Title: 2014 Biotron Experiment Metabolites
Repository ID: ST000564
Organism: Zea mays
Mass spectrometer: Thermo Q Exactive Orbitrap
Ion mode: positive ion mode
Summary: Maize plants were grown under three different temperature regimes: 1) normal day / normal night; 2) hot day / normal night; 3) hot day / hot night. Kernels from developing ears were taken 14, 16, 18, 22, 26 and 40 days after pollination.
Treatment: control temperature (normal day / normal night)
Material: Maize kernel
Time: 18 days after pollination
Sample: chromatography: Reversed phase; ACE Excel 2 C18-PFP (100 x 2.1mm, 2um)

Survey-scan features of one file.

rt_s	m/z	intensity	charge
39	128.0199	1.1e8	1
39	105.0041	7.9e7	1
39	146.0302	2.9e7	1
39	110.0093	2.8e7	1
39	151.0356	2.2e7	1
39	132.9985	2.0e7	1
39	123.0144	1.6e7	1
39	106.0048	1.1e7	1
39	169.0461	6.0e6	1
39	241.9997	3.9e6	1
39	147.0309	3.5e6	-
39	111.0101	3.4e6	1
39	174.0250	3.2e6	1
39	132.0146	3.0e6	1
39	87.9943	2.7e6	1
39	152.0364	2.6e6	1
39	114.9882	2.4e6	1
39	100.0251	1.5e6	1
40	151.0094	1.0e7	1
40	218.9841	8.7e6	1
40	72.0817	6.7e6	1
40	156.0144	6.6e6	1
40	124.0153	2.4e6	1
40	133.9995	2.4e6	1
40	89.1081	1.6e7	1
40	125.9868	4.4e6	1
40	143.9971	3.9e6	1
40	102.9709	3.1e6	-
40	120.9814	2.0e6	-
41	120.0848	3.2e6	1
41	147.1133	3.1e7	1
41	130.0866	4.8e6	1
41	156.0426	1.9e6	-
42	236.9054	2.0e6	-
42	320.8668	2.5e6	1
42	223.0248	3.8e6	1
42	185.0689	3.2e6	1
43	274.8733	5.1e6	1
43	542.7328	3.5e6	1
43	374.8092	2.3e6	1
43	190.9124	2.2e6	1
43	442.7965	1.6e6	1
43	526.7572	1.5e6	1
43	122.9250	6.6e7	1
43	290.8471	2.6e7	1
43	206.8864	2.0e7	1
43	458.7707	3.8e6	1
44	212.8523	6.0e6	-
44	140.0112	2.5e6	1
44	296.8135	1.6e6	-
44	106.0505	5.7e6	-
44	181.9619	4.0e6	1
45	174.8965	1.1e7	-
45	213.0749	4.9e6	1
45	208.9729	4.2e6	1
45	194.0328	1.9e6	1
45	336.9491	1.9e6	-
45	338.1860	1.9e6	1
45	166.0702	1.8e6	1
45	176.8943	1.4e6	-
45	164.0742	4.0e7	-
45	90.0558	1.8e7	-
45	106.0505	1.5e7	1
45	171.0170	1.4e7	1
45	156.0772	9.5e6	1
45	172.0011	2.4e6	-
45	76.0401	2.1e6	-
45	155.0429	1.5e6	-
46	175.1194	1.2e8	1
46	298.9935	4.2e6	1
46	176.1165	1.7e6	1
46	116.0349	6.3e6	1
46	189.1600	6.1e6	1
46	88.0401	3.1e6	1
46	134.0451	6.1e7	1
46	222.9885	2.4e6	-
47	90.0557	2.0e8	1
47	91.0589	7.4e6	1
47	207.0142	1.5e6	-
47	147.0768	4.6e8	1
47	130.0502	1.2e8	-
47	185.0325	8.6e7	1
47	184.0735	1.2e7	1
47	148.0735	3.4e6	1
47	170.0927	3.0e6	1
47	167.0219	2.9e6	1
47	101.0717	2.7e6	1
47	321.1288	2.7e6	1
47	106.0868	1.5e6	-
47	120.0659	3.7e7	1
47	169.0585	1.2e7	1
47	272.1340	6.1e6	1
47	222.0291	4.1e6	-
48	221.0423	7.4e7	1
48	200.1132	2.2e6	1
48	183.0868	3.8e7	1
48	205.0688	2.8e7	1
48	165.0759	6.7e6	1
48	129.0551	5.7e6	-
48	270.1184	1.8e6	1
